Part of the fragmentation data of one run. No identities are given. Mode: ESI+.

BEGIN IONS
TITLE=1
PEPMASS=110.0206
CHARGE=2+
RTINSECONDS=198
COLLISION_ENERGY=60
87.0048 999
113.9641 861
131.9745 375
96.0099 311
72.9380 214
90.9484 111
98.5128 78
87.5063 54
77.9995 40
END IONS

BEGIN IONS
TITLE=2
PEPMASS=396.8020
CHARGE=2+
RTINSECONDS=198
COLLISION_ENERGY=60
114.0918 999
96.0814 219
69.0708 169
79.0550 112
113.1078 75
209.1652 72
115.0953 43
END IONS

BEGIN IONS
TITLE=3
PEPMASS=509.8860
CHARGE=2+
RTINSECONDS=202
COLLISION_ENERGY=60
114.0918 999
96.0814 266
79.0550 144
209.1649 110
228.1598 86
113.1078 86
341.2436 62
322.2480 55
226.1915 45
435.3319 41
566.4322 40
115.0950 40
565.4449 37
678.5279 35
679.5264 32
548.4185 32
452.3617 30
END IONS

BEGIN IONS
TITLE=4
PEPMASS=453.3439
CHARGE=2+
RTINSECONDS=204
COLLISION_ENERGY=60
114.0918 999
96.0814 218
209.1650 132
69.0707 118
113.1078 98
228.1601 66
79.0550 56
226.1911 48
435.3325 45
115.0951 42
227.1761 38
322.2484 38
565.4395 34
END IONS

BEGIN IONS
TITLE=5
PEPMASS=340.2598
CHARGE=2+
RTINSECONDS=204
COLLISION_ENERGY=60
114.0918 999
96.0814 186
69.0707 102
113.1077 87
209.1647 78
79.0550 76
115.0952 54
322.2495 39
228.1594 32
END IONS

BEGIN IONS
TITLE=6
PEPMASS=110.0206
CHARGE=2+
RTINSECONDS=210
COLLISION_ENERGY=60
87.0048 999
113.9641 707
131.9745 307
96.0100 222
72.9380 157
90.9484 94
98.5127 72
87.5062 49
77.9994 40
END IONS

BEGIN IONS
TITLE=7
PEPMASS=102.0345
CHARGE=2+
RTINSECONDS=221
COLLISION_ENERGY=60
56.9657 999
58.0661 371
61.0406 248
67.5108 223
76.5160 223
79.0186 202
88.0239 189
60.0453 102
74.0973 55
74.0609 40
58.5056 36
56.0504 32
END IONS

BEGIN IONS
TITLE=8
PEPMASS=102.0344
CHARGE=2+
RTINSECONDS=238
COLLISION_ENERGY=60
56.9657 999
58.0661 373
67.5108 274
61.0405 267
76.5160 237
88.0239 220
79.0187 161
60.0453 136
74.0973 55
61.0487 40
85.5212 38
58.5055 38
74.0609 37
END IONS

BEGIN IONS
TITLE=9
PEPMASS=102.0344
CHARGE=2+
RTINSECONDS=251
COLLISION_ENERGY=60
56.9657 999
58.0660 447
67.5107 288
61.0405 225
76.5159 225
88.0238 206
79.0186 180
60.0453 120
74.0973 46
58.5056 43
85.5211 37
56.0504 37
61.0486 36
74.0607 35
97.0291 32
END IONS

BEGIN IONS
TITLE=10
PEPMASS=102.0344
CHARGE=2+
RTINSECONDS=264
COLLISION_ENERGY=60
56.9657 999
58.0661 511
61.0405 239
67.5107 220
76.5159 214
79.0186 196
88.0239 193
60.0453 148
74.0972 74
58.5054 60
74.0609 51
61.0487 48
56.0503 31
END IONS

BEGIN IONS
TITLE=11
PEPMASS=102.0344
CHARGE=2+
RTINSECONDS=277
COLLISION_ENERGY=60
56.9657 999
58.0660 468
61.0405 273
76.5159 209
67.5107 205
88.0238 182
79.0186 176
60.0453 144
74.0972 68
58.5055 49
74.0609 46
61.0487 43
END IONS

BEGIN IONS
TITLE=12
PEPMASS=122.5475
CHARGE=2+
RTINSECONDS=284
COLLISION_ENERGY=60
56.9657 999
79.0187 569
88.0239 531
67.5107 284
76.5160 213
107.0735 93
90.5265 71
58.5054 68
99.5317 56
70.0134 53
105.0705 47
97.0290 45
95.0498 43
79.0550 42
END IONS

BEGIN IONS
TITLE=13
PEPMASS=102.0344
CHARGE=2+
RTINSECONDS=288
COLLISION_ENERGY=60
56.9657 999
58.0661 531
67.5107 263
61.0405 256
76.5159 221
88.0239 190
60.0453 173
79.0187 164
74.0973 60
85.5212 54
74.0609 52
58.5054 45
92.3040 45
END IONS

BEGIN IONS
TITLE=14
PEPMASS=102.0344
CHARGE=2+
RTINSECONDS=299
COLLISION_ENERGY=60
56.9657 999
58.0661 555
61.0406 268
76.5160 243
67.5107 219
88.0238 212
60.0453 157
79.0185 119
74.0972 92
74.0608 63
61.0486 41
58.5054 39
END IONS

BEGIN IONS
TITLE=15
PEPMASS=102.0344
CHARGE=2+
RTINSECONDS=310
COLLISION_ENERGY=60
56.9657 999
58.0661 570
61.0405 261
88.0238 251
67.5107 218
79.0187 202
76.5160 178
60.0453 171
74.0973 103
61.0486 56
58.5055 52
56.0504 45
74.0610 35
72.0816 33
END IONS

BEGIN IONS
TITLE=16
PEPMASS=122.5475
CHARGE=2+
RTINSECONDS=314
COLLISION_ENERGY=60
56.9657 999
88.0238 643
79.0186 548
67.5107 252
76.5159 242
107.0735 94
99.5317 80
90.5265 68
97.0290 64
58.5054 64
79.0550 52
95.0497 48
105.0704 48
70.0133 45
81.0706 39
88.5255 31
END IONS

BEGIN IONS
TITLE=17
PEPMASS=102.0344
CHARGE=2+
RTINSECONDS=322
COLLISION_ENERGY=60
56.9657 999
58.0661 563
61.0405 276
76.5160 219
60.0453 185
67.5107 181
88.0239 179
79.0186 168
74.0974 78
61.0487 68
92.3066 53
74.0609 48
END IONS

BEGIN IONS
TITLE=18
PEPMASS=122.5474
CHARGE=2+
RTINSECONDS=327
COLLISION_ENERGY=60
56.9657 999
79.0186 537
88.0239 524
67.5107 260
76.5160 210
107.0736 81
90.5265 67
70.0134 62
58.5055 58
99.5317 56
97.0290 44
105.0704 40
95.0497 38
79.0550 35
END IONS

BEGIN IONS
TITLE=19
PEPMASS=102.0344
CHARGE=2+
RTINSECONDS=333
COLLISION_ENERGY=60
56.9658 999
58.0661 735
61.0406 307
67.5107 286
88.0239 244
60.0454 203
79.0188 203
76.5159 166
74.0972 92
61.0487 82
58.5057 53
92.3031 36
END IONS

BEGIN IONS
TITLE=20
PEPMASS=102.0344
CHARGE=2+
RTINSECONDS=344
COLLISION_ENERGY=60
56.9657 999
58.0661 717
61.0405 293
76.5159 251
67.5108 213
88.0238 203
60.0452 185
79.0185 162
74.0975 87
61.0487 67
56.0504 53
74.0609 52
END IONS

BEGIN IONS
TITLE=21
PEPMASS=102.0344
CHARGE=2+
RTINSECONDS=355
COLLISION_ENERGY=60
56.9657 999
58.0661 905
61.0405 314
76.5160 245
79.0186 245
60.0453 219
67.5107 217
88.0239 208
74.0972 113
61.0487 78
74.0609 68
END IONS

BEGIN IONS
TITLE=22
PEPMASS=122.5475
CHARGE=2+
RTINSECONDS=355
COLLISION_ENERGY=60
56.9657 999
79.0186 585
88.0239 531
67.5107 274
76.5160 206
90.5266 86
58.5055 74
107.0735 67
99.5317 63
70.0134 62
105.0704 44
97.0291 44
79.0550 34
95.0498 31
END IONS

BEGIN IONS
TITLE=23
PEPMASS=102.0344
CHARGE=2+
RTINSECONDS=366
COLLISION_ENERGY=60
56.9657 999
58.0661 790
61.0405 264
67.5108 259
76.5159 240
88.0238 199
60.0453 181
79.0186 164
74.0973 122
61.0485 74
74.0608 51
56.0504 40
END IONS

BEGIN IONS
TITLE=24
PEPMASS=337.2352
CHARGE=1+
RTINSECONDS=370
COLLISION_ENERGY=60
337.2343 999
55.0551 74
59.0501 73
105.0699 71
266.1866 69
325.6771 68
81.0703 64
77.9170 61
67.0550 56
END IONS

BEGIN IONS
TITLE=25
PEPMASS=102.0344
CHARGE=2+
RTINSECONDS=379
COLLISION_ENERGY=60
58.0661 999
56.9657 947
61.0405 345
67.5107 307
88.0238 252
76.5160 222
60.0453 219
74.0972 178
79.0187 143
61.0487 91
92.3036 69
56.0504 42
74.0607 33
END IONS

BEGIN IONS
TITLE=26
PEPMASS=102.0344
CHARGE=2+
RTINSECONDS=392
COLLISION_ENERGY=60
58.0661 999
56.9657 903
61.0405 358
60.0453 273
67.5107 207
88.0238 185
74.0972 168
79.0187 166
76.5160 152
61.0486 86
74.0608 58
72.0816 45
84.0815 43
85.5213 41
END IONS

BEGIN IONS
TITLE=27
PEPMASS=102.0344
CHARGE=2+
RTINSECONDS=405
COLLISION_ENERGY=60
58.0661 999
56.9657 997
61.0405 378
60.0453 335
67.5107 228
79.0186 224
76.5159 220
88.0238 179
74.0973 151
61.0486 107
74.0609 69
84.0814 54
92.3074 53
92.3014 45
56.0504 34
END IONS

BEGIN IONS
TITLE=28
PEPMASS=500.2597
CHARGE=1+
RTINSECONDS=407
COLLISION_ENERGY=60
107.9673 999
415.2812 184
437.2644 97
END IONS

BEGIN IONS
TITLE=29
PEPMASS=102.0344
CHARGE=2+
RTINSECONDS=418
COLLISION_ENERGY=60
58.0661 999
56.9657 729
61.0405 290
60.0453 279
76.5160 193
88.0239 171
67.5108 148
74.0973 142
79.0187 124
61.0487 64
74.0609 52
56.0504 45
58.5055 44
72.0817 41
END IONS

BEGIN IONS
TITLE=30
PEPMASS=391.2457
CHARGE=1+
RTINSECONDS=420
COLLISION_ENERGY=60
391.2444 999
95.0863 74
55.0553 62
387.4733 53
67.0555 46
67.0876 46
69.0707 44
END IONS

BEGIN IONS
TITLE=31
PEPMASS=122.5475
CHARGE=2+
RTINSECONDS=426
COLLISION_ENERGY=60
56.9657 999
79.0186 539
88.0238 504
67.5107 240
76.5160 201
107.0735 88
90.5265 81
99.5317 71
58.5054 62
70.0133 54
105.0703 47
79.0550 43
95.0498 36
97.0290 35
END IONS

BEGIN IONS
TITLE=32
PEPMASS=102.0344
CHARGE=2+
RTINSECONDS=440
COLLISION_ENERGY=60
58.0661 999
56.9657 477
61.0405 284
60.0453 255
88.0238 124
67.5107 122
74.0973 119
79.0187 107
61.0488 71
76.5160 69
56.0504 51
74.0609 46
72.0817 35
END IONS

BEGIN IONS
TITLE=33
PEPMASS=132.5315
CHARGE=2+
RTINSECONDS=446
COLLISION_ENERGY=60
89.0027 999
98.0079 908
117.9599 709
100.5106 347
135.9703 231
118.9679 221
88.0050 145
115.9644 130
109.5157 128
97.0101 124
107.0130 101
97.5123 85
89.5035 81
59.9311 79
98.5088 69
99.0065 67
90.0013 66
88.5069 51
END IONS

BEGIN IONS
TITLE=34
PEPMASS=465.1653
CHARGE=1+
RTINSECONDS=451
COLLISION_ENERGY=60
465.1652 999
67.0550 62
95.8765 62
64.9709 48
55.0553 43
END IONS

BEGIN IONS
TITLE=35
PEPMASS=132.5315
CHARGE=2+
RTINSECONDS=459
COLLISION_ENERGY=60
89.0026 999
98.0078 960
117.9599 768
100.5105 373
135.9702 270
118.9679 247
115.9645 148
88.0049 135
97.0101 132
109.5157 114
107.0129 112
97.5122 91
59.9312 77
90.0012 72
98.5083 67
99.0063 62
89.5033 61
88.5067 58
END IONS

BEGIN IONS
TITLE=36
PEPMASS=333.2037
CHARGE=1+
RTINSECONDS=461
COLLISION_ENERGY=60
92.3062 999
92.3010 263
79.5097 261
157.3306 240
146.8538 237
271.1432 228
100.1552 225
82.6110 199
56.0148 165
END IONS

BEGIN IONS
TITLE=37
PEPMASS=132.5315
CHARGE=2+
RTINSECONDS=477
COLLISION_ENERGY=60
98.0079 999
89.0027 982
117.9600 751
100.5106 358
118.9679 259
135.9703 232
97.0102 148
115.9645 139
88.0050 132
109.5158 107
59.9312 78
97.5122 77
107.0131 73
98.5091 68
90.0014 66
99.0064 62
89.5037 61
119.9575 54
END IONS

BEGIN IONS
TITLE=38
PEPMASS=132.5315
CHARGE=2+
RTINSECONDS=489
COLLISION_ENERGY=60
98.0078 999
89.0026 855
117.9599 741
100.5105 310
118.9678 262
135.9703 252
115.9645 152
109.5157 144
97.0101 135
107.0130 123
88.0049 121
98.5085 93
97.5125 80
59.9311 79
99.0064 74
140.9757 56
89.5038 55
88.5066 51
END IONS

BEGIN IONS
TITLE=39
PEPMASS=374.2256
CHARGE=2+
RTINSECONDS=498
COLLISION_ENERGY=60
146.0967 999
59.0501 666
189.1334 297
87.0446 229
160.1121 226
118.0655 208
279.1854 206
180.1280 180
130.0654 107
91.0546 104
132.0810 103
319.2181 103
106.0656 85
337.2262 81
92.3066 77
117.0583 60
204.1383 60
105.0704 59
END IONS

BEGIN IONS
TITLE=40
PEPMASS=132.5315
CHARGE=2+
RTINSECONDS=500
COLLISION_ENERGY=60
98.0079 999
89.0027 953
117.9600 712
100.5106 365
118.9679 243
135.9703 241
88.0050 150
115.9646 140
97.0101 139
109.5158 121
59.9312 84
90.0013 83
107.0130 80
97.5122 77
112.0184 63
99.0063 62
89.5034 61
140.9759 56
END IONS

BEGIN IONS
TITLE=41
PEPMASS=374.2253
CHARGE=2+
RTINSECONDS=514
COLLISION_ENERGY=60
146.0966 999
59.0501 804
87.0448 447
160.1117 263
118.0655 253
337.2274 195
189.1336 188
212.1363 105
91.0550 104
180.1279 100
131.0728 83
319.2166 81
130.0653 79
279.1859 78
132.0813 72
92.3052 66
147.1004 62
81.0708 60
END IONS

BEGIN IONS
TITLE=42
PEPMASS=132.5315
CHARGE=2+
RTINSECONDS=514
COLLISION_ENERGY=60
89.0026 999
98.0078 949
117.9599 770
100.5105 369
135.9703 249
118.9678 243
97.0101 155
115.9644 154
88.0049 130
109.5158 104
107.0129 96
59.9311 91
99.0064 69
97.5124 69
98.5085 68
89.5038 61
88.5067 59
112.0182 58
END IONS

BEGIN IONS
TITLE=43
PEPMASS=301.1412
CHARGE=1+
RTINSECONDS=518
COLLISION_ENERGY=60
92.3029 999
91.0551 753
57.0708 701
182.3558 650
112.4619 596
68.7573 559
64.8795 511
65.5032 449
END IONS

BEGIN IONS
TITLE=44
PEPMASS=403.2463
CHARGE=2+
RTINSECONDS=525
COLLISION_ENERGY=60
146.0966 999
59.0501 749
189.1328 540
87.0448 346
180.1277 274
241.1572 246
160.1121 218
118.0656 193
92.3069 181
337.2272 178
279.1869 174
130.0656 157
319.2173 157
91.0550 93
131.0730 84
132.0820 72
180.6289 64
106.0655 63
END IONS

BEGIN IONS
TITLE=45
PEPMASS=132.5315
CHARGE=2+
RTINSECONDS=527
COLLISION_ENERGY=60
89.0026 999
98.0079 993
117.9600 768
100.5105 385
118.9679 248
135.9703 240
115.9645 167
88.0050 132
109.5158 119
97.0102 113
107.0130 97
98.5089 82
59.9312 78
89.5040 68
90.0012 63
97.5125 63
99.0065 63
112.0183 54
END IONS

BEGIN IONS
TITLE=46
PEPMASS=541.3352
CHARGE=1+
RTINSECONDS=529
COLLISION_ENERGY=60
541.3346 999
59.0501 36
445.9869 34
232.1216 32
END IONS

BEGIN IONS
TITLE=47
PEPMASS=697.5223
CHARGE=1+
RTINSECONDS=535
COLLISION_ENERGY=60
697.5225 999
488.0912 12
355.3218 11
134.9946 10
END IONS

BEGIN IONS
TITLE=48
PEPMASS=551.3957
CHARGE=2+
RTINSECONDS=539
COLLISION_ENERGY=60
89.0603 999
133.0861 357
92.3026 212
92.3078 94
425.6357 72
117.0910 70
89.3349 69
185.6113 68
873.7686 67
485.7334 67
143.3701 63
350.1378 58
92.1134 53
END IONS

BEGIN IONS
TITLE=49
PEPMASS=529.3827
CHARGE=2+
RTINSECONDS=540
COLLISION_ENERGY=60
89.0604 999
133.0862 464
87.0449 267
177.1123 128
85.1020 110
92.3043 97
117.0914 43
146.0936 34
102.0679 31
90.0633 30
END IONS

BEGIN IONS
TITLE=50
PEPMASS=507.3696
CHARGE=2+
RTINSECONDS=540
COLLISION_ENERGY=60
89.0604 999
133.0862 340
73.0293 263
71.0865 153
87.0448 139
85.1018 124
177.1127 113
92.3023 68
102.0683 43
73.0658 40
131.0707 32
END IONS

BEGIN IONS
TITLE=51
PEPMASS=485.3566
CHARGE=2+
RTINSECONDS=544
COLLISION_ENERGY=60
89.0604 999
133.0861 391
73.0292 341
71.0864 203
87.0447 162
85.1019 114
177.1123 92
73.0656 72
80.0552 32
END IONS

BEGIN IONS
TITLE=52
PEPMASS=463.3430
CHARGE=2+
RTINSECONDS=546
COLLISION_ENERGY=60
89.0604 999
133.0862 451
73.0292 291
71.0864 203
177.1124 171
87.0447 145
85.1019 124
92.3032 36
END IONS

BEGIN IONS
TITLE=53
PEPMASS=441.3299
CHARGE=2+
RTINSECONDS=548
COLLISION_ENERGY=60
89.0604 999
98.9848 751
133.0862 399
155.0106 336
73.0293 315
95.0862 232
71.0863 203
81.0706 156
177.1128 135
69.0708 134
105.0705 129
87.0448 121
107.0860 108
119.0859 98
93.0706 96
67.0552 88
85.1018 83
109.1017 70
END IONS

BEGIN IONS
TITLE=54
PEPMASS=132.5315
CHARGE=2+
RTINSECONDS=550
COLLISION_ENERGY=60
89.0027 999
98.0078 922
117.9599 738
100.5105 340
118.9679 239
135.9703 238
115.9645 155
88.0050 141
97.0101 131
109.5157 111
107.0130 84
59.9312 82
98.5087 81
97.5123 78
89.5036 73
99.0064 69
90.0012 69
140.9757 61
END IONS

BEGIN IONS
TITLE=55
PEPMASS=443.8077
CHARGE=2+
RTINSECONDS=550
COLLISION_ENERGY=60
89.0604 999
71.0865 384
133.0863 279
613.3381 269
569.3168 259
98.9847 257
525.2887 245
81.0709 221
92.3061 134
105.0706 127
69.0708 122
165.0921 121
701.3978 115
177.1123 112
79.0550 102
91.0549 92
85.1017 81
73.0651 81
END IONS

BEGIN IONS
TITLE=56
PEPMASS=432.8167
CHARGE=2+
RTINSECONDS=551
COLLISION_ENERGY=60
89.0604 999
146.0966 957
133.0862 418
87.0446 346
73.0292 343
189.1329 294
180.1280 290
71.0864 270
319.2166 189
204.1388 187
118.0654 170
85.1018 161
337.2267 159
119.0862 97
158.0962 95
160.1122 94
91.0549 93
92.3067 91
END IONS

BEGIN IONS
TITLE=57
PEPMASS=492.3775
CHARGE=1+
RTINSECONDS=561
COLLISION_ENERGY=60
492.3780 999
92.3023 79
92.3083 48
54.7088 32
54.7063 27
411.6251 25
67.0550 25
198.3917 24
81.0711 23
131.7639 22
105.5188 22
302.5998 22
83.3388 21
99.2448 20
130.1929 20
56.7188 18
END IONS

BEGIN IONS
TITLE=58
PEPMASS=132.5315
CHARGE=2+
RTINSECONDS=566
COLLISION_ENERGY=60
89.0027 999
98.0079 957
117.9600 761
100.5106 377
118.9679 249
135.9704 239
88.0050 150
97.0102 141
115.9645 134
109.5157 103
59.9312 89
107.0131 86
89.5041 77
97.5124 74
98.5086 64
88.5068 63
99.0065 60
90.0013 54
END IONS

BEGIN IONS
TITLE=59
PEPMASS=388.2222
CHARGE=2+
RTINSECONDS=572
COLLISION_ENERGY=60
59.0501 999
146.0966 821
87.0448 531
319.2145 326
180.1280 243
92.3034 157
118.0653 80
91.0549 79
365.2221 63
319.1824 55
144.0799 52
158.0952 50
204.1374 47
401.6092 43
133.0871 43
81.4720 41
130.0647 41
220.1998 40
END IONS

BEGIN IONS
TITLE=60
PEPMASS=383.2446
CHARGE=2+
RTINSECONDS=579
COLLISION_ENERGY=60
67.0551 999
81.0707 776
95.0862 518
140.9843 394
131.0005 393
55.0552 373
69.0707 298
79.0550 297
116.9847 289
91.0549 245
93.0706 229
143.0002 206
157.0162 179
83.0863 175
109.1017 169
128.9846 156
166.9851 137
105.0704 124
END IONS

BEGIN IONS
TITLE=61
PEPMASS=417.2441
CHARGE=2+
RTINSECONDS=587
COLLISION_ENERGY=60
146.0966 999
59.0501 776
87.0448 580
180.1279 390
319.2167 317
204.1381 159
118.0653 156
91.0550 153
130.0654 119
79.0551 104
106.0658 98
131.0734 97
423.2630 97
158.0965 93
117.0578 87
132.0813 59
172.1125 58
144.0814 55
END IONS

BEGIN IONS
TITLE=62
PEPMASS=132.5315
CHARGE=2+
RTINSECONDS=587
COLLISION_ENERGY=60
89.0026 999
98.0078 883
117.9599 719
100.5105 348
135.9703 225
118.9679 223
115.9645 151
88.0049 143
97.0101 122
109.5157 111
107.0129 79
99.0064 79
59.9311 79
98.5087 72
97.5123 69
90.0012 61
89.5037 59
88.5068 54
END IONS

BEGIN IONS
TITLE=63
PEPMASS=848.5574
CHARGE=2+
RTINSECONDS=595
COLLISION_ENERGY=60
309.2790 999
133.0862 230
310.2829 85
177.1126 45
520.8842 31
END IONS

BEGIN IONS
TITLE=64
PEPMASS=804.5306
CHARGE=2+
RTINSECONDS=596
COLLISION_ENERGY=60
309.2788 999
133.0862 247
309.2444 57
111.0444 46
310.2838 39
1128.5979 34
582.3057 31
END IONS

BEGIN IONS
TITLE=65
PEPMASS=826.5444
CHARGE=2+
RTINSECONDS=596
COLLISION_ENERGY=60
309.2789 999
133.0858 204
310.2831 125
177.1116 32
END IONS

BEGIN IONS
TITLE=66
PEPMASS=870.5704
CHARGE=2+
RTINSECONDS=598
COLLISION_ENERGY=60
309.2791 999
133.0858 127
309.2446 40
523.0614 31
END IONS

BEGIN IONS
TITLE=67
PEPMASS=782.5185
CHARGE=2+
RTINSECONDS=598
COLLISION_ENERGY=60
309.2790 999
133.0863 245
184.0736 162
310.2823 123
177.1123 52
111.0442 50
125.0001 46
1280.3495 36
855.1161 34
331.1744 31
END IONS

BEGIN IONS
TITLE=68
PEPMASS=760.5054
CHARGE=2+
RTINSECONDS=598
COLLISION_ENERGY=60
309.2789 999
133.0863 326
111.0444 121
109.1015 59
177.1125 58
135.1170 43
310.2836 41
481.4693 30
1252.6080 30
END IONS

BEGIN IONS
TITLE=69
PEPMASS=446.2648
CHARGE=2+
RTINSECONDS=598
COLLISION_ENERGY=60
146.0966 999
87.0448 568
180.1279 542
319.2170 434
91.0587 304
118.0657 214
130.0655 190
232.1518 174
204.1388 163
158.0968 145
180.6296 131
132.0814 130
92.3042 127
144.0809 127
106.0657 120
131.0732 70
173.1195 70
145.0888 69
END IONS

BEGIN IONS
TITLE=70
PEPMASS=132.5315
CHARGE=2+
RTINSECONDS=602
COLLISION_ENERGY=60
98.0079 999
89.0027 827
117.9600 689
100.5106 317
135.9703 243
118.9679 243
97.0102 149
115.9646 140
88.0050 136
109.5158 109
107.0130 106
59.9311 69
98.5092 66
89.5037 65
99.0064 64
97.5124 60
90.0011 51
119.9575 46
END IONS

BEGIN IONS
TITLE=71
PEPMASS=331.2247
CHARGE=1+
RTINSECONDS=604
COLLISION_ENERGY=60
331.2227 999
73.0293 432
146.0970 423
59.0501 369
118.0657 363
160.1118 318
119.0862 307
155.0735 277
132.0802 265
87.0446 225
END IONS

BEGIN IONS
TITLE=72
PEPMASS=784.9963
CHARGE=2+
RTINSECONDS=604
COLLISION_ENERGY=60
309.2784 999
1243.6895 927
1287.6959 481
1244.6912 304
1375.8706 87
133.0860 77
349.1857 74
1288.7264 72
1497.3704 71
939.9185 69
1289.4438 68
310.2828 64
525.2919 63
569.8643 61
1111.5938 60
280.8913 53
437.2372 52
393.8055 48
END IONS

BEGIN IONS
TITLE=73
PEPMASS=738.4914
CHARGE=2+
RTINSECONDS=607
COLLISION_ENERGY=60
309.2791 999
133.0864 362
310.2840 113
738.5005 113
1450.2122 40
177.1119 36
111.0446 35
975.7927 34
END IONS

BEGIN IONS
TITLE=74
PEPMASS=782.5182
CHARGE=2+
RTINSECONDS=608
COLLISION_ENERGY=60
309.2788 999
133.0861 199
184.0736 144
310.2816 112
309.2443 45
125.0000 40
1412.8424 33
762.0051 33
1138.8693 30
END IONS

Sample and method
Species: Rattus norvegicus
Mass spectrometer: Thermo Q Exactive Orbitrap
This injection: health: healthy control; material: feces; treatment: normal saline (control); sample source: normal saline; duration: 2 weeks; chromatography: Reversed phase; ACQUITY UPLC HSS T3 (100 x 2.1mm, 1.8um)
Title: Bashaga Mongolian medicine anti-liver based on ' intestinal flora-tryptophan metabolism-liver axis ' Study on the mechanism of fiber action
